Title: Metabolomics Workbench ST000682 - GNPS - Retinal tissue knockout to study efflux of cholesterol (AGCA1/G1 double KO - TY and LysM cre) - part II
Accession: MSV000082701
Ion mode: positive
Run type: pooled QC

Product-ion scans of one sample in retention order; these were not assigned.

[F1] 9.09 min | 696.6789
main peaks [above 20% of base peak] at m/z 411.3476 439.3794 467.4106 581.5422 684.6094.
other peaks [below 20%] at m/z 156.1380 297.2806 325.3086 383.3151 412.3815 440.4121 495.4391 523.4747 551.5076 579.5421 580.5451 643.6475 678.6791 679.4408 679.6562 694.4337.

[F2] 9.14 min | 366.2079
main peaks [above 20% of base peak] at m/z 88.1126 149.0228.
other peaks [below 20%] at m/z 121.0282.

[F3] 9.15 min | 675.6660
main peaks [above 20% of base peak] at m/z 360.3513 640.6276 642.0888 642.4762.
other peaks [below 20%] at m/z 123.1164 263.2726 281.2837 300.3001 359.2119 359.3462 638.5917 639.6252 641.6887 641.9200 642.1247 642.3012 642.6685 642.8818 642.9114 643.0587 658.6396 675.6662.

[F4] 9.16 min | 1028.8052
main peaks [above 20% of base peak] at m/z 360.3528 640.6301 1028.8065.
other peaks [below 20%] at m/z 184.0729 281.2851 1025.5293.

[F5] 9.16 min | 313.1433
main peaks [above 20% of base peak] at m/z 91.0550 149.0213.
other peaks [below 20%] at m/z 59.0606 63.0230 65.0418 121.0314 205.0838 205.0941 277.2143.

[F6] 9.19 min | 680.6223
main peaks [above 20% of base peak] at m/z 680.6212.
other peaks [below 20%] at m/z 360.3535 551.3284 607.3899 640.6307 645.6430 663.4556 678.4563.

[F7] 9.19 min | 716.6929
main peaks [above 20% of base peak] at m/z 680.6240 716.6946.
other peaks [below 20%] at m/z 59.0629.

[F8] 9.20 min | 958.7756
main peaks [above 20% of base peak] at m/z 301.1409 680.6223 716.6938 958.7764.

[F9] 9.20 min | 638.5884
main peaks [above 20% of base peak] at m/z 123.1180 509.1888 621.3133 621.3451.
other peaks [below 20%] at m/z 57.0702 59.0616 71.0892 151.1505 271.2080 509.1630 565.2256 565.2471 589.5532 621.2827 621.6047 621.6336 621.6707.

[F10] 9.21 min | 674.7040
main peaks [above 20% of base peak] at m/z 359.3461 639.6234.
other peaks [below 20%] at m/z 281.2829 637.5878 638.6209 640.6346 641.6368 657.6354.

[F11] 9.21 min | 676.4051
main peaks [above 20% of base peak] at m/z 360.3517 361.3556 640.6309 641.6326 643.2965.
other peaks [below 20%] at m/z 281.2838 282.2873 359.3470 639.6229 642.6940 642.9220 643.0947 643.4835 643.6747 643.8881 659.6441.

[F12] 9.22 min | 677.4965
main peaks [above 20% of base peak] at m/z 361.3560 641.6341 642.6356.
other peaks [below 20%] at m/z 360.3529 362.3590 640.6281 660.6479.
